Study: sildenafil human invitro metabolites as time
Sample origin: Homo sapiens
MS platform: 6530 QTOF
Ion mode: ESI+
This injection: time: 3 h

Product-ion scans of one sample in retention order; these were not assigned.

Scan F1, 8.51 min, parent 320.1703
major (>15%)	100.044	122.948	125.062	128.954	134.888	136.932	144.909	159.892	160.905	184.892	190.927	197.850	198.883	202.906	215.874	216.865	220.919	240.867

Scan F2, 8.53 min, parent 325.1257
major (>15%)	121.066	187.876	202.911	212.890	219.090	219.128	220.909	264.786	264.863
minor (<15%)	140.948	152.893	192.075	192.874	217.912	220.193	220.958	227.030	272.090

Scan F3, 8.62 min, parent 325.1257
major (>15%)	107.001	112.119	144.941	147.899	184.866	184.891	192.064	202.904	204.918	231.865	251.810	264.871	270.079
minor (<15%)	102.033	196.859	206.895	206.935	273.086

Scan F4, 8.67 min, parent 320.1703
major (>15%)	100.044	127.059	159.107	159.893	162.083	168.114	171.066	184.902	186.913	200.920	202.907	215.861	220.922	224.873	257.910
minor (<15%)	143.027	154.887	214.836

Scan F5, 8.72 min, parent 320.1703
major (>15%)	100.047	101.055	105.033	130.915	136.072	140.920	140.959	151.889	152.900	159.896	162.926	201.917	202.904	211.093	212.862	220.913	231.857	274.846

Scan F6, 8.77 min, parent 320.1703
major (>15%)	100.051	118.055	118.919	140.920	180.892	182.921	194.862	200.915	202.911	215.862	308.777
minor (<15%)	117.000	154.077	176.024	200.962	230.822	256.823	286.092

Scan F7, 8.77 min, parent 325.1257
major (>15%)	107.086	134.893	135.121	136.928	137.065	184.894	202.906	204.913	214.871	219.127	220.926	222.903	235.117
minor (<15%)	107.050	120.953	153.001	162.907	270.075

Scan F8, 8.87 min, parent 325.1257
major (>15%)	100.931	134.057	135.042	143.025	162.054	184.896	194.845	200.919	202.912	214.857	220.918	246.867	288.779
minor (<15%)	108.084	184.947	203.193	204.905	226.124

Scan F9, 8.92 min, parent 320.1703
major (>15%)	100.057	101.044	125.051	126.056	144.939	152.892	197.847	202.907	220.918	232.872	256.821
minor (<15%)	120.956	126.863	158.864	170.876	180.962	184.890	260.979

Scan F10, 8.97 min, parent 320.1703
major (>15%)	100.047	101.051	125.056	168.899	173.881	184.901	192.832	198.894	201.915	202.910	220.915
minor (<15%)	103.976	109.099	112.075	201.956	253.736	262.890	275.170

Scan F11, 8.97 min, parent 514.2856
major (>15%)	100.047	117.052	151.083	302.823	310.729	362.776	409.806	416.729
minor (<15%)	101.055	137.058	239.249	243.214	302.890	329.398	349.133	362.870	375.770	457.156

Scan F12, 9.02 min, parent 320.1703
major (>15%)	100.048	105.067	109.012	128.872	202.908	204.904
minor (<15%)	112.107	124.967	128.895	134.888	155.101	172.828	182.908	228.914	293.166	299.156	304.842	314.282

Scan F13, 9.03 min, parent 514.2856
major (>15%)	133.083	167.081	173.046	210.936	212.116	241.983	243.135	349.770
minor (<15%)	100.048	133.179	212.184	311.821	332.815	333.834	361.190	379.426	415.455	492.446

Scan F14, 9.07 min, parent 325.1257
major (>15%)	134.066	162.908	171.869	184.892	202.908	226.842	244.877	264.879	286.749
minor (<15%)	100.044	106.065	124.879	180.895	195.076	197.863	220.927	233.801	262.871

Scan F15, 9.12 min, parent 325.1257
major (>15%)	125.056	158.898	202.908	203.931	205.882	214.859	220.914
minor (<15%)	125.106	142.972	147.903	148.047	158.930	196.920	203.072	212.858	221.890	232.861	256.159

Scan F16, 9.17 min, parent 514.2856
major (>15%)	100.046	117.053	118.070	159.062	161.082	207.114	249.128	260.899	296.334	338.792	347.106	392.803	394.773	416.760
minor (<15%)	195.109	255.189	322.369	362.810

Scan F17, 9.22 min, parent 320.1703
major (>15%)	100.046	101.065	105.067	125.058	152.903	184.918	198.923	200.916	202.002	202.911	215.865	231.855
minor (<15%)	126.931	142.877	203.241	214.849	217.117	222.849

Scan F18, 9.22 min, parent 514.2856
major (>15%)	100.049	115.049	228.154	256.884	320.799	354.842	381.786	421.822
minor (<15%)	100.103	117.054	185.085	204.957	236.134	288.819	288.855	290.831	348.046	381.875

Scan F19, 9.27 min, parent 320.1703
major (>15%)	100.048	100.992	182.912	197.880	202.905	220.919
minor (<15%)	118.920	143.843	144.910	149.085	158.953	164.832	170.916	171.055	172.859	178.864	189.074	205.239

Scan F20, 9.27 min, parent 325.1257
major (>15%)	111.900	153.021	160.905	170.084	174.879	188.908	202.902	214.863	220.871	246.799
minor (<15%)	134.057	152.900	161.056	218.893	220.918	233.082	244.761	321.939

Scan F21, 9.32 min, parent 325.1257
major (>15%)	101.027	152.900	156.867	162.904	171.863	176.905	188.908	194.976	196.933	201.054	202.915	208.095	220.921
minor (<15%)	190.869	194.874	212.856	232.861	264.875

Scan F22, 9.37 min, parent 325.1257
major (>15%)	100.931	142.957	163.878	186.904	202.909	220.912	264.882
minor (<15%)	147.044	152.114	163.943	180.911	212.863	231.854	231.899	251.250	263.154	275.835	283.146

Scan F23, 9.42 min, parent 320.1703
major (>15%)	100.045	135.024	144.915	157.999	174.058	182.906	183.913	202.908	214.845	215.869
minor (<15%)	113.040	125.066	126.934	135.071	159.902	166.849	201.229	208.113

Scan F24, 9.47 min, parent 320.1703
major (>15%)	100.046	112.925	119.096	125.057	139.087	159.889	160.883	165.046	171.055	179.868	184.894	186.908	188.908	197.849	202.908	203.040	226.886	258.917

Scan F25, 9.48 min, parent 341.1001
major (>15%)	120.874	153.837	194.881	202.901	220.918	222.808	222.916	234.841	254.826	280.827
minor (<15%)	103.860	143.086	143.122	145.889	177.883	177.939	194.925	281.137

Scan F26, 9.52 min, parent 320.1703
major (>15%)	100.050	125.057	140.955	144.912	155.047	159.900	177.872	184.893	202.909	240.981	256.828
minor (<15%)	100.086	120.133	154.104	179.973	185.835	224.877	316.098

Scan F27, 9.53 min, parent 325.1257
major (>15%)	104.057	135.039	136.927	154.019	156.897	164.875	172.865	202.912	206.899	220.915	264.896
minor (<15%)	120.989	143.136	149.950	184.901	200.867	207.904	254.146

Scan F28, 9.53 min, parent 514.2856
major (>15%)	100.047	113.061	129.099	160.984	254.853	345.070	397.782	398.784	450.801
minor (<15%)	102.090	117.058	325.223	343.169	348.294	348.854	398.896	399.022	514.281

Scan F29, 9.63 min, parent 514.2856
major (>15%)	100.046	104.058	157.131	171.101	328.223	420.747	504.477
minor (<15%)	157.088	174.121	190.988	281.109	292.132	292.849	344.847	389.923	419.183	458.387	500.392

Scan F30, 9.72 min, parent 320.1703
major (>15%)	100.047	120.959	126.940	136.931	159.904	184.900	202.909
minor (<15%)	101.048	102.058	118.917	125.056	149.873	152.894	175.892	182.909	200.929	219.077	238.874

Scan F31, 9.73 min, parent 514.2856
major (>15%)	100.043	117.053	171.101	222.940	264.883	292.848	459.188
minor (<15%)	210.040	222.975	269.053	329.835	337.137	368.744	380.799	409.792	433.151	459.249	466.192

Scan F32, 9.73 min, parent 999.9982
major (>15%)	212.120	217.101	233.762	261.712	267.719	267.852	268.197	283.014	433.227	504.359	595.585	705.254	754.347	754.505	793.193	895.419	911.085	926.406

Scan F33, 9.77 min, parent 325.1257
major (>15%)	184.898	202.906	220.918	228.095
minor (<15%)	112.106	127.101	160.914	170.083	176.945	192.834	193.045	193.074	203.066	203.913	214.863	226.101	268.863	281.108

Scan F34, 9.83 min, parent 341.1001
major (>15%)	129.029	140.917	154.090	156.888	160.910	184.894	202.913	204.126	220.926	222.907	224.918	238.862
minor (<15%)	156.932	181.004	184.938	192.852	194.873	228.989

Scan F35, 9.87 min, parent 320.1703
major (>15%)	100.045	106.949	134.891	152.901	164.866	202.903	213.848	220.921	256.830
minor (<15%)	116.923	116.971	146.073	167.084	182.910	184.900	200.926	201.200	285.924

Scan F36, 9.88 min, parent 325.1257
major (>15%)	122.943	128.941	170.856	188.905	202.910	220.922
minor (<15%)	100.934	101.038	128.872	136.906	145.098	146.061	146.922	155.112	176.889	194.880	218.777	262.900

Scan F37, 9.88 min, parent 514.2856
major (>15%)	100.039	104.057	115.079	120.080	133.080	146.055	163.089	205.009	259.144	296.855	456.152	458.661
minor (<15%)	117.065	223.062	286.139	348.771	348.800	458.722

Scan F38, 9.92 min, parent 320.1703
major (>15%)	100.045	101.046	111.963	125.058	130.885	132.885	136.914	143.885	200.935	202.909	222.856
minor (<15%)	117.982	147.936	179.840	203.158	236.089	256.832	297.740

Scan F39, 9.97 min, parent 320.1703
major (>15%)	100.051	118.923	136.922	143.075	151.984	162.907	184.895	195.851	197.846	200.889	202.908
minor (<15%)	103.055	127.039	158.874	158.955	192.874	215.115	215.848

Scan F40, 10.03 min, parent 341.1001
major (>15%)	137.058	150.957	155.899	170.015	183.879	193.884	202.907	204.868	204.913	220.914	263.815
minor (<15%)	140.916	156.886	184.895	197.181	224.906	226.806	314.830

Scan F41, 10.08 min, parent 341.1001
major (>15%)	112.116	136.932	142.069	160.903	162.907	202.916	220.923	250.827	286.795
minor (<15%)	172.948	224.887	240.892	250.860	280.903	282.781	283.812	289.334	293.788

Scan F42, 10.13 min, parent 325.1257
major (>15%)	128.958	140.922	140.955	160.923	172.870	178.911	184.893	187.869	188.901	196.904	202.907	204.910	220.879	220.925	221.868	285.070
minor (<15%)	243.123	246.890

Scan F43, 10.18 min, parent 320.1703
major (>15%)	100.048	101.050	125.053	136.916	140.955	141.909	146.098	152.901	156.091	184.898	200.923	202.904
minor (<15%)	100.995	148.855	155.074	159.900	160.945	256.841

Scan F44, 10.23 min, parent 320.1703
major (>15%)	100.046	125.057	143.908	160.906	172.933	182.910	183.910	191.997	200.918	202.903	228.869	256.830	274.828
minor (<15%)	100.006	151.071	195.975	199.885	291.090

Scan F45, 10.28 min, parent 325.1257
major (>15%)	106.980	128.940	180.979	202.910	204.909	262.893
minor (<15%)	150.916	152.896	153.872	200.948	202.999	212.086	220.877	226.105	259.217	261.258	292.313	308.715

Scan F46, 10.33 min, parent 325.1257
major (>15%)	101.949	130.067	135.912	136.043	155.018	159.894	179.090	181.106	184.893	185.094	198.879	202.898	220.928	227.875	244.881	264.877
minor (<15%)	117.953	202.022

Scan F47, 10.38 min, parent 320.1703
major (>15%)	100.048	100.917	107.046	125.057	152.898	159.899	213.849	220.915
minor (<15%)	109.051	120.091	128.024	136.928	140.960	189.862	189.921	198.891	202.042	202.906

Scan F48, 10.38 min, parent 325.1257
major (>15%)	152.916	184.884	202.905	211.072	220.910	286.892
minor (<15%)	100.043	114.929	119.129	120.958	162.898	185.097	194.892	201.038	204.920	243.741	256.132	312.812

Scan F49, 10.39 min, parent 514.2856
major (>15%)	100.046	110.071	141.112	191.047	315.075	400.201	497.186
minor (<15%)	100.007	247.832	295.797	299.105	299.155	315.213	337.323	362.804	379.671	381.760	403.094

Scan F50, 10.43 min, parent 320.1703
major (>15%)	100.044	122.934	128.944	129.068	136.931	150.916	159.906	184.892	186.915	190.848	202.911	209.851	220.920	316.800
minor (<15%)	109.100	138.961	143.017	186.955

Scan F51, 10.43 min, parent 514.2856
major (>15%)	100.043	100.084	117.052	160.078	302.859	313.183	324.753	394.979
minor (<15%)	119.017	170.823	243.142	274.127	294.174	333.281	382.148	442.221	471.154	482.119

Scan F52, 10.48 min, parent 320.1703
major (>15%)	100.052	122.944	126.936	136.897	158.914	198.930	202.908
minor (<15%)	101.045	134.894	152.187	152.914	152.950	168.924	182.910	186.918	211.998	220.913	246.887

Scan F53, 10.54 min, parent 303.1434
major (>15%)	108.096	109.958	123.081	126.978	128.941	130.987	133.007	135.902	143.015	145.979	152.117	184.914	197.856	240.847	247.107	286.794
minor (<15%)	182.916	197.925

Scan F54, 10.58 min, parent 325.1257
major (>15%)	107.048	111.046	127.024	128.870	128.904	132.936	140.951	170.108	172.048	176.889	184.913	186.906	193.875	202.914	220.917	226.115	226.151	246.871

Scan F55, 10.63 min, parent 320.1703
major (>15%)	100.046	118.920	202.911
minor (<15%)	100.107	101.032	102.954	109.032	117.072	136.890	159.889	182.911	190.053	202.027	214.857	220.924	254.834	256.827	262.098

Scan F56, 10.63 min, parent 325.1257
major (>15%)	150.906	162.898	202.905	220.917
minor (<15%)	121.964	133.846	135.873	181.056	192.860	203.090	204.898	206.858	215.861	215.921	220.089	220.148	232.087	250.907

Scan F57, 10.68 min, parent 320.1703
major (>15%)	100.046	101.044	125.057	168.905	174.868	190.842	202.904	220.914	240.850
minor (<15%)	100.123	160.904	172.860	182.914	184.901	191.073	206.809	282.874	288.866

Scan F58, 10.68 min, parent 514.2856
major (>15%)	100.047	156.105	161.069	185.158	227.121	230.813	284.781	338.809	393.069
minor (<15%)	161.092	177.111	232.278	277.078	348.830	363.964	367.857	383.092	473.015

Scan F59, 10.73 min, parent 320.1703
major (>15%)	100.049	125.056	202.909
minor (<15%)	100.134	101.021	102.946	136.931	151.885	154.898	178.900	184.894	194.818	195.024	202.876	203.227	212.865	214.857	288.869

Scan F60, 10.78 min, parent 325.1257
major (>15%)	121.061	154.883	197.861	202.909	203.077	264.835
minor (<15%)	115.016	162.911	167.963	170.830	176.870	200.859	226.873	268.825	297.730	301.887	311.086	313.278
